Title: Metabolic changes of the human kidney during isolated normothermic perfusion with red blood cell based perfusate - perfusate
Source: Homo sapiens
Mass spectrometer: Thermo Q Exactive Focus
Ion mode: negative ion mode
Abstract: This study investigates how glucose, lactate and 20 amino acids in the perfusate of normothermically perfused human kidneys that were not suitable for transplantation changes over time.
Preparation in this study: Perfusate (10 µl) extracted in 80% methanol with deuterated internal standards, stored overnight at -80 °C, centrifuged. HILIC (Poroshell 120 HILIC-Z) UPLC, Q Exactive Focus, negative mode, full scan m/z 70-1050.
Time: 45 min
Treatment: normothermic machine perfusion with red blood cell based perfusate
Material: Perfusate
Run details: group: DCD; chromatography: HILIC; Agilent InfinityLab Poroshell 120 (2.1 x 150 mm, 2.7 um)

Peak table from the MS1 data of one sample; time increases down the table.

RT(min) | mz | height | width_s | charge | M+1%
12.04 | 125.900 | 5.4e4 | 10 | - | -
12.04 | 253.032 | 4.3e4 | 4 | - | -
12.05 | 157.087 | 8.0e4 | 8 | - | -
12.05 | 809.804 | 6.2e4 | 7 | - | -
12.05 | 96.977 | 3.8e4 | 3 | - | -
12.05 | 351.091 | 1.0e5 | 6 | - | -
12.05 | 194.409 | 8.4e4 | 15 | - | -
12.05 | 164.895 | 5.5e4 | 3 | - | -
12.05 | 149.072 | 3.5e4 | 3 | - | -
12.06 | 306.875 | 1.6e5 | 12 | - | -
12.06 | 167.057 | 1.1e5 | 33 | - | -
12.06 | 168.050 | 8.4e4 | 14 | - | -
12.06 | 351.101 | 8.0e4 | 5 | - | -
12.06 | 160.893 | 5.6e4 | 3 | - | -
12.06 | 177.964 | 5.3e4 | 4 | - | -
12.06 | 119.070 | 4.4e4 | 7 | - | -
12.06 | 545.862 | 4.1e4 | 4 | - | -
12.06 | 300.928 | 3.5e4 | 5 | - | -
12.06 | 311.353 | 3.7e4 | 4 | - | -
12.07 | 484.025 | 3.3e4 | 6 | - | -
12.07 | 171.139 | 9.6e4 | 5 | - | -
12.07 | 142.996 | 4.0e4 | 3 | - | -
12.08 | 124.040 | 7.2e4 | 21 | - | -
12.08 | 219.175 | 4.9e4 | 3 | - | -
12.08 | 83.033 | 3.0e4 | 2 | - | -
12.09 | 740.801 | 2.0e5 | 9 | - | -
12.09 | 414.979 | 1.5e5 | 13 | - | -
12.09 | 721.823 | 1.4e5 | 5 | - | -
12.09 | 828.781 | 8.0e4 | 3 | - | -
12.09 | 240.020 | 6.8e4 | 11 | - | -
12.09 | 250.144 | 6.8e4 | 25 | - | -
12.09 | 280.389 | 3.4e4 | 3 | - | -
12.09 | 134.894 | 2.9e4 | 2 | - | -
12.10 | 128.951 | 4.7e4 | 19 | - | -
12.10 | 113.024 | 4.5e4 | 6 | - | -
12.10 | 149.009 | 4.4e4 | 10 | - | -
12.10 | 163.024 | 3.8e4 | 2 | - | -
12.11 | 916.760 | 7.7e4 | 8 | - | -
12.11 | 486.853 | 5.5e4 | 14 | - | -
12.11 | 241.012 | 9.3e4 | 12 | - | -
12.12 | 671.799 | 6.9e4 | 8 | - | -
12.12 | 172.957 | 4.6e4 | 2 | - | -
12.12 | 157.087 | 6.5e4 | 4 | - | -
12.12 | 236.971 | 4.3e4 | 4 | - | -
12.12 | 446.027 | 4.2e4 | 6 | - | -
12.12 | 571.022 | 3.0e4 | 4 | - | -
12.12 | 359.108 | 3.0e4 | 4 | - | -
12.13 | 566.839 | 1.3e5 | 7 | - | -
12.13 | 621.929 | 6.2e4 | 9 | - | -
12.13 | 136.991 | 4.9e4 | 21 | - | -
12.13 | 79.957 | 3.5e4 | 6 | - | -
12.14 | 675.960 | 7.0e4 | 8 | - | -
12.14 | 455.080 | 5.2e4 | 16 | - | -
12.14 | 276.886 | 4.0e4 | 5 | - | -
12.14 | 287.082 | 2.0e5 | 16 | - | -
12.14 | 176.935 | 5.5e4 | 3 | - | -
12.14 | 394.358 | 2.9e4 | 2 | - | -
12.14 | 253.216 | 2.9e4 | 7 | - | -
12.15 | 140.011 | 1.8e5 | 13 | - | -
12.15 | 144.111 | 4.2e4 | 5 | - | -
12.15 | 151.039 | 3.2e4 | 3 | - | -
12.15 | 135.045 | 3.0e4 | 5 | - | -
12.15 | 778.756 | 9.2e4 | 10 | - | -
12.15 | 604.794 | 8.0e4 | 11 | - | -
12.15 | 430.832 | 5.1e4 | 5 | - | -
12.15 | 537.953 | 3.3e4 | 7 | - | -
12.16 | 290.889 | 2.1e5 | 17 | - | -
12.16 | 171.139 | 9.3e4 | 4 | - | -
12.16 | 151.040 | 3.9e4 | 3 | - | -
12.16 | 372.890 | 3.7e4 | 5 | - | -
12.16 | 476.858 | 3.2e4 | 4 | - | -
12.16 | 342.316 | 6.6e4 | 3 | - | -
12.16 | 139.080 | 3.7e4 | 6 | - | -
12.16 | 935.737 | 3.6e4 | 3 | - | -
12.17 | 76.979 | 9.2e4 | 7 | - | -
12.17 | 187.107 | 7.4e4 | 5 | - | -
12.17 | 350.741 | 6.2e4 | 4 | - | -
12.17 | 386.034 | 5.5e4 | 16 | - | -
12.17 | 583.818 | 4.0e4 | 9 | - | -
12.17 | 161.071 | 4.0e4 | 3 | - | -
12.17 | 452.936 | 3.6e4 | 11 | - | -
12.17 | 430.298 | 3.1e4 | 9 | - | -
12.17 | 481.987 | 7.7e4 | 5 | - | -
12.17 | 446.073 | 6.8e4 | 14 | - | -
12.17 | 847.758 | 5.4e4 | 3 | - | -
12.17 | 205.159 | 5.2e4 | 12 | - | -
12.17 | 151.051 | 3.6e4 | 3 | - | -
12.17 | 265.147 | 3.0e4 | 2 | - | -
12.18 | 157.087 | 6.8e4 | 10 | - | -
12.18 | 797.889 | 6.4e4 | 6 | - | -
12.18 | 571.022 | 3.9e4 | 2 | - | -
12.18 | 385.057 | 3.7e4 | 11 | - | -
12.19 | 182.093 | 1.2e5 | 13 | - | -
12.19 | 194.946 | 1.1e5 | 14 | - | -
12.19 | 199.170 | 7.1e4 | 12 | - | -
12.19 | 162.982 | 6.9e4 | 29 | - | -
12.19 | 652.821 | 6.0e4 | 4 | - | -
12.19 | 160.968 | 5.9e4 | 4 | - | -
12.19 | 119.069 | 5.1e4 | 25 | - | -
12.19 | 119.000 | 4.8e4 | 22 | - | -
12.19 | 444.795 | 4.3e4 | 7 | - | -
12.19 | 114.056 | 3.2e4 | 4 | - | -
12.19 | 288.083 | 3.2e4 | 2 | - | -
12.19 | 129.092 | 6.0e4 | 18 | - | -
12.19 | 248.889 | 4.6e4 | 5 | - | -
12.19 | 116.978 | 3.5e4 | 9 | - | -
12.19 | 79.966 | 3.5e4 | 11 | - | -
12.19 | 85.999 | 3.2e4 | 13 | - | -
12.20 | 213.916 | 2.2e5 | 17 | - | -
12.20 | 174.900 | 1.2e5 | 2 | - | -
12.20 | 157.043 | 7.7e4 | 4 | - | -
12.20 | 181.071 | 5.3e4 | 2 | - | -
12.21 | 276.972 | 9.7e4 | 10 | - | -
12.21 | 274.938 | 4.2e4 | 13 | - | -
12.21 | 274.931 | 1.9e5 | 17 | - | -
12.21 | 109.040 | 1.3e5 | 51 | - | -
12.21 | 640.751 | 9.1e4 | 12 | - | -
12.21 | 187.107 | 7.4e4 | 2 | - | -
12.21 | 315.253 | 3.0e4 | 4 | - | -
12.22 | 250.868 | 1.3e5 | 12 | - | -
12.22 | 410.845 | 6.7e4 | 9 | - | -
12.22 | 466.787 | 6.5e4 | 12 | - | -
12.22 | 597.974 | 5.2e4 | 12 | - | -
12.22 | 160.968 | 4.9e4 | 3 | - | -
12.22 | 309.899 | 4.7e4 | 9 | - | -
12.22 | 560.776 | 3.8e4 | 10 | - | -
12.22 | 290.107 | 3.6e4 | 2 | - | -
12.22 | 311.168 | 3.5e4 | 6 | - | -
12.22 | 144.973 | 4.6e4 | 6 | - | -
12.22 | 350.746 | 4.5e4 | 9 | - | -
12.22 | 678.705 | 4.4e4 | 8 | - | -
12.22 | 79.957 | 4.4e4 | 5 | - | -
12.22 | 482.032 | 4.0e4 | 7 | - | -
12.23 | 464.788 | 2.5e5 | 12 | - | -
12.23 | 428.830 | 2.1e5 | 12 | - | -
12.23 | 408.866 | 1.5e5 | 11 | - | -
12.23 | 327.839 | 6.7e4 | 6 | - | -
12.23 | 386.052 | 3.8e4 | 12 | - | -
12.23 | 221.104 | 3.3e4 | 2 | - | -
12.23 | 158.995 | 2.6e5 | 17 | - | -
12.23 | 311.892 | 9.9e4 | 11 | - | -
12.23 | 147.066 | 5.0e4 | 8 | - | -
12.23 | 351.094 | 5.0e4 | 6 | - | -
12.23 | 125.900 | 4.8e4 | 4 | - | -
12.23 | 816.711 | 4.4e4 | 10 | - | -
12.24 | 160.949 | 1.3e5 | 16 | - | -
12.24 | 346.855 | 1.2e5 | 12 | - | -
12.24 | 296.873 | 5.3e4 | 13 | - | -
12.24 | 290.934 | 4.4e4 | 9 | - | -
12.24 | 258.944 | 3.9e4 | 7 | - | -
12.25 | 294.902 | 4.8e4 | 9 | - | -
12.25 | 76.970 | 3.4e4 | 11 | - | -
12.25 | 175.006 | 1.1e5 | 8 | - | -
12.25 | 348.845 | 1.1e5 | 13 | - | -
12.25 | 174.907 | 9.2e4 | 7 | - | -
12.25 | 501.995 | 6.5e4 | 12 | - | -
12.25 | 352.943 | 4.8e4 | 11 | - | -
12.25 | 173.281 | 4.6e4 | 3 | - | -
12.25 | 139.000 | 4.2e4 | 9 | - | -
12.25 | 117.056 | 4.0e4 | 5 | - | -
12.25 | 406.876 | 3.1e4 | 3 | - | -
12.26 | 103.003 | 8.9e4 | 24 | - | -
12.26 | 258.918 | 7.9e4 | 13 | - | -
12.27 | 384.055 | 2.1e5 | 16 | - | -
12.27 | 214.916 | 1.9e5 | 18 | - | -
12.27 | 139.975 | 1.3e5 | 14 | - | -
12.27 | 168.050 | 7.5e4 | 6 | - | -
12.27 | 310.934 | 4.6e4 | 10 | - | -
12.27 | 95.986 | 4.6e4 | 11 | - | -
12.27 | 79.957 | 4.3e4 | 3 | - | -
12.27 | 234.378 | 3.5e4 | 4 | - | -
12.27 | 343.820 | 3.0e4 | 3 | - | -
12.27 | 171.139 | 1.1e5 | 11 | - | -
12.27 | 125.900 | 5.6e4 | 3 | - | -
12.27 | 236.971 | 4.1e4 | 5 | - | -
12.28 | 149.108 | 3.6e4 | 5 | - | -
12.29 | 116.959 | 8.3e4 | 14 | - | -
12.29 | 174.012 | 6.9e4 | 16 | - | -
12.29 | 161.108 | 3.0e4 | 3 | - | -
12.29 | 79.957 | 3.6e4 | 2 | - | -
12.30 | 312.868 | 1.3e5 | 11 | - | -
12.30 | 143.071 | 7.5e4 | 7 | - | -
12.30 | 160.968 | 6.3e4 | 5 | - | -
12.30 | 264.960 | 4.8e4 | 9 | - | -
12.30 | 152.035 | 4.7e4 | 15 | - | -
12.30 | 315.253 | 3.3e4 | 6 | - | -
12.30 | 115.007 | 2.7e5 | 3 | - | -
12.30 | 154.062 | 4.4e4 | 5 | - | -
12.31 | 76.979 | 6.4e4 | 5 | - | -
12.31 | 202.916 | 5.0e4 | 9 | - | -
12.31 | 139.994 | 7.6e4 | 11 | - | -
12.31 | 762.782 | 4.2e4 | 4 | - | -
12.31 | 348.000 | 3.6e4 | 5 | - | -
12.32 | 394.872 | 5.4e4 | 4 | - | -
12.32 | 228.004 | 3.4e4 | 2 | - | -
12.32 | 97.977 | 3.0e4 | 2 | - | -
12.32 | 174.899 | 8.2e4 | 8 | - | -
12.32 | 140.011 | 8.1e4 | 3 | - | -
12.32 | 445.079 | 7.4e4 | 15 | - | -
12.32 | 624.776 | 7.4e4 | 5 | - | -
12.32 | 122.033 | 5.1e4 | 12 | - | -
12.32 | 662.731 | 4.0e4 | 5 | - | -
12.32 | 212.996 | 3.3e4 | 3 | - | -
12.32 | 88.012 | 3.0e4 | 3 | - | -
12.32 | 408.835 | 3.0e4 | 3 | - | -
12.32 | 137.035 | 2.9e4 | 4 | - | -
12.33 | 140.986 | 6.8e4 | 14 | - | -
12.33 | 236.918 | 6.8e4 | 5 | - | -
12.33 | 334.850 | 3.6e4 | 8 | - | -
12.34 | 586.822 | 2.1e5 | 6 | - | -
12.34 | 140.971 | 1.3e5 | 3 | - | -
12.34 | 207.014 | 5.1e4 | 6 | - | -
12.34 | 177.964 | 4.3e4 | 3 | - | -
12.34 | 248.973 | 3.0e4 | 4 | - | -
12.35 | 296.894 | 1.2e5 | 6 | - | -
12.35 | 149.009 | 9.9e4 | 4 | - | -
12.35 | 287.397 | 6.3e4 | 10 | - | -
12.35 | 209.030 | 5.2e4 | 5 | - | -
12.35 | 214.939 | 4.8e4 | 4 | - | -
12.35 | 96.977 | 4.1e4 | 4 | - | -
12.35 | 392.892 | 2.3e5 | 6 | - | -
12.35 | 332.871 | 1.9e5 | 5 | - | -
12.35 | 190.035 | 9.6e4 | 3 | - | -
12.35 | 111.000 | 5.6e4 | 8 | - | -
12.35 | 450.812 | 5.1e4 | 4 | - | -
12.35 | 220.887 | 5.0e4 | 6 | - | -
12.35 | 253.217 | 3.5e4 | 4 | - | -
12.35 | 338.949 | 3.2e4 | 5 | - | -
12.36 | 234.894 | 2.2e5 | 7 | - | -
12.36 | 177.040 | 1.7e5 | 4 | - | -
12.36 | 205.035 | 1.6e5 | 4 | - | -
12.36 | 330.882 | 1.3e5 | 6 | - | -
12.36 | 608.803 | 1.2e5 | 5 | - | -
12.36 | 168.050 | 7.3e4 | 15 | - | -
12.36 | 158.046 | 7.2e4 | 9 | - | -
12.36 | 221.104 | 4.4e4 | 2 | - | -
12.36 | 83.033 | 3.0e4 | 13 | - | -
12.36 | 133.014 | 2.3e5 | 6 | - | -
12.36 | 315.041 | 2.0e5 | 3 | - | -
12.36 | 163.024 | 1.3e5 | 3 | - | -
12.36 | 530.816 | 1.0e5 | 5 | - | -
12.36 | 224.096 | 5.6e4 | 14 | - | -
12.36 | 115.003 | 5.5e4 | 16 | - | -
12.36 | 134.865 | 4.9e4 | 8 | - | -
12.36 | 528.827 | 4.2e4 | 4 | - | -
12.37 | 252.905 | 1.1e5 | 5 | - | -
12.37 | 247.990 | 7.4e4 | 2 | - | -
12.37 | 180.951 | 6.7e4 | 7 | - | -
12.37 | 521.980 | 6.0e4 | 4 | - | -
12.37 | 659.986 | 5.7e4 | 10 | - | -
12.37 | 646.758 | 5.2e4 | 5 | - | -
12.37 | 555.048 | 3.0e4 | 2 | - | -
12.37 | 115.007 | 2.7e5 | 5 | - | -
12.37 | 162.041 | 1.3e5 | 3 | - | -
12.37 | 76.979 | 8.2e4 | 3 | - | -
12.37 | 418.973 | 6.1e4 | 5 | - | -
12.37 | 272.063 | 5.3e4 | 21 | - | -
12.37 | 290.861 | 4.4e4 | 5 | - | -
12.38 | 374.906 | 1.5e5 | 10 | - | -
12.38 | 204.913 | 1.4e5 | 5 | - | -
12.38 | 240.973 | 1.1e5 | 9 | - | -
12.38 | 630.784 | 1.1e5 | 5 | - | -
12.38 | 172.958 | 9.8e4 | 5 | - | -
12.38 | 474.895 | 9.5e4 | 5 | - | -
12.38 | 466.058 | 9.4e4 | 7 | - | -
12.38 | 189.077 | 8.5e4 | 4 | - | -
12.38 | 186.077 | 7.2e4 | 6 | - | -
12.38 | 140.979 | 6.6e4 | 3 | - | -
12.38 | 132.030 | 5.5e4 | 3 | - | -
12.38 | 605.956 | 4.5e4 | 5 | - | -
12.38 | 264.933 | 3.3e4 | 2 | - | -
12.38 | 612.819 | 3.1e4 | 3 | - | -
12.38 | 318.876 | 1.4e5 | 6 | - | -
12.38 | 336.970 | 1.2e5 | 6 | - | -
12.38 | 157.050 | 1.1e5 | 8 | - | -
12.38 | 186.077 | 8.1e4 | 5 | - | -
12.38 | 582.000 | 6.8e4 | 5 | - | -
12.38 | 168.980 | 6.1e4 | 23 | - | -
12.38 | 162.939 | 5.1e4 | 3 | - | -
12.38 | 263.958 | 3.1e4 | 3 | - | -
12.39 | 214.135 | 1.2e5 | 32 | - | -
12.39 | 229.119 | 9.9e4 | 3 | - | -
12.39 | 165.040 | 9.8e4 | 9 | - | -
12.39 | 414.874 | 9.6e4 | 6 | - | -
12.39 | 340.858 | 6.0e4 | 4 | - | -
12.39 | 98.967 | 5.9e4 | 19 | - | -
12.39 | 314.889 | 4.7e4 | 2 | - | -
12.39 | 135.030 | 4.2e4 | 2 | - | -
12.39 | 256.905 | 3.1e4 | 5 | - | -
12.39 | 274.887 | 2.4e5 | 6 | - | -
12.39 | 434.839 | 6.0e4 | 6 | - | -
12.39 | 245.015 | 5.6e4 | 10 | - | -
12.39 | 139.080 | 4.5e4 | 7 | - | -
12.40 | 220.944 | 2.6e5 | 9 | - | -
12.40 | 378.897 | 1.4e5 | 8 | - | -
12.40 | 117.019 | 1.0e5 | 18 | - | -
12.40 | 280.900 | 8.9e4 | 8 | - | -
12.40 | 454.821 | 7.9e4 | 7 | - | -
12.40 | 198.981 | 6.7e4 | 8 | - | -
12.40 | 90.028 | 5.8e4 | 17 | - | -
12.40 | 140.012 | 5.5e4 | 2 | - | -
12.40 | 279.989 | 5.4e4 | 9 | - | -
12.40 | 681.967 | 4.5e4 | 5 | - | -
12.40 | 147.049 | 3.9e4 | 3 | - | -
12.40 | 402.859 | 3.4e4 | 5 | - | -
12.40 | 117.055 | 3.3e4 | 4 | - | -
12.40 | 221.104 | 3.3e4 | 3 | - | -
12.41 | 570.848 | 2.4e5 | 9 | - | -
12.41 | 652.766 | 1.2e5 | 7 | - | -
12.41 | 356.889 | 1.1e5 | 6 | - | -
12.41 | 424.853 | 1.0e5 | 8 | - | -
12.41 | 435.845 | 7.0e4 | 2 | - | -
12.41 | 668.739 | 5.7e4 | 5 | - | -
12.41 | 274.960 | 5.3e4 | 6 | - | -
12.41 | 480.903 | 2.2e5 | 9 | - | -
12.41 | 134.973 | 7.7e4 | 7 | - | -
12.41 | 380.876 | 6.8e4 | 5 | - | -
12.41 | 344.319 | 6.1e4 | 8 | - | -
12.41 | 205.159 | 5.6e4 | 8 | - | -
12.41 | 293.926 | 4.5e4 | 5 | - | -
12.42 | 396.888 | 1.0e5 | 16 | - | -
12.42 | 286.916 | 9.3e4 | 7 | - | -
12.42 | 536.824 | 8.1e4 | 7 | - | -
12.42 | 135.045 | 4.8e4 | 6 | - | -
12.42 | 422.861 | 3.9e4 | 7 | - | -
12.42 | 274.916 | 2.0e5 | 14 | - | -
12.42 | 82.003 | 1.0e5 | 4 | - | -
12.42 | 420.882 | 1.0e5 | 12 | - | -
12.42 | 322.994 | 7.4e4 | 12 | - | -
12.42 | 378.916 | 6.7e4 | 7 | - | -
12.42 | 318.895 | 5.3e4 | 4 | - | -
12.42 | 496.876 | 4.7e4 | 4 | - | -
12.42 | 678.846 | 4.1e4 | 3 | - | -
12.42 | 140.010 | 3.9e4 | 5 | - | -
12.43 | 302.947 | 1.3e5 | 9 | - | -
12.43 | 115.076 | 7.7e4 | 18 | - | -
12.43 | 354.891 | 4.7e4 | 8 | - | -
12.43 | 233.154 | 1.2e5 | 40 | - | -
12.44 | 400.879 | 7.1e4 | 9 | - | -
12.44 | 228.004 | 3.8e4 | 2 | - | -
12.44 | 86.975 | 3.4e4 | 2 | - | -
12.44 | 344.957 | 2.6e5 | 11 | - | -
12.44 | 485.003 | 1.2e5 | 9 | - | -
12.44 | 232.915 | 7.2e4 | 7 | - | -
12.44 | 377.921 | 6.5e4 | 7 | - | -
12.44 | 644.907 | 5.9e4 | 10 | - | -
12.44 | 317.893 | 5.0e4 | 3 | - | -
12.44 | 499.872 | 5.0e4 | 9 | - | -
12.44 | 452.064 | 4.9e4 | 6 | - | -
12.44 | 138.970 | 4.5e4 | 3 | - | -
12.44 | 111.947 | 4.2e4 | 9 | - | -
12.45 | 614.811 | 2.2e5 | 14 | - | -
12.45 | 592.829 | 2.2e5 | 12 | - | -
12.45 | 562.906 | 1.3e5 | 7 | - | -
12.45 | 141.051 | 1.1e5 | 3 | - | -
12.45 | 439.106 | 1.1e5 | 6 | - | -
12.45 | 596.845 | 1.0e5 | 7 | - | -
12.45 | 384.950 | 9.0e4 | 8 | - | -
12.45 | 356.918 | 8.8e4 | 5 | - | -
12.45 | 174.907 | 5.5e4 | 4 | - | -
12.45 | 260.998 | 5.5e4 | 12 | - | -
12.45 | 566.027 | 1.7e5 | 28 | - | -
12.45 | 426.961 | 1.4e5 | 11 | - | -
12.45 | 540.924 | 1.3e5 | 5 | - | -
12.45 | 280.984 | 6.8e4 | 10 | - | -
12.45 | 618.827 | 5.0e4 | 9 | - | -
12.45 | 340.989 | 4.6e4 | 5 | - | -
12.45 | 254.897 | 4.5e4 | 14 | - | -
12.45 | 468.858 | 4.0e4 | 4 | - | -
12.46 | 307.876 | 5.0e4 | 4 | - | -
12.47 | 242.944 | 2.2e5 | 33 | - | -
12.47 | 442.992 | 1.5e5 | 12 | - | -
12.47 | 502.885 | 6.9e4 | 8 | - | -
12.47 | 368.919 | 4.9e4 | 5 | - | -
12.47 | 361.992 | 4.6e4 | 2 | - | -
12.47 | 636.793 | 2.7e5 | 21 | - | -
12.47 | 140.981 | 1.5e5 | 5 | - | -
12.47 | 395.888 | 1.2e5 | 10 | - | -
12.47 | 178.927 | 1.1e5 | 29 | - | -
12.47 | 336.890 | 7.5e4 | 3 | - | -
12.47 | 317.976 | 5.2e4 | 5 | - | -
12.47 | 466.953 | 5.2e4 | 8 | - | -
12.47 | 119.070 | 4.4e4 | 4 | - | -
12.47 | 340.858 | 3.6e4 | 3 | - | -
12.48 | 82.003 | 1.4e5 | 5 | - | -
12.48 | 163.087 | 1.1e5 | 39 | - | -
12.48 | 390.063 | 7.3e4 | 11 | - | -
12.48 | 219.175 | 6.7e4 | 10 | - | -
12.48 | 194.410 | 6.1e4 | 6 | - | -
12.48 | 245.015 | 5.8e4 | 4 | - | -
12.48 | 244.980 | 4.3e4 | 2 | - | -
12.48 | 101.061 | 1.0e5 | 4 | - | -
12.48 | 237.036 | 4.3e4 | 3 | - | -
12.49 | 142.065 | 5.2e4 | 5 | - | -
12.49 | 435.844 | 4.5e4 | 3 | - | -
12.49 | 542.832 | 6.4e4 | 6 | - | -
12.49 | 392.937 | 5.2e4 | 4 | - | -
12.49 | 244.962 | 4.5e4 | 4 | - | -
12.50 | 658.774 | 1.0e5 | 11 | - | -
12.50 | 162.978 | 8.4e4 | 10 | - | -
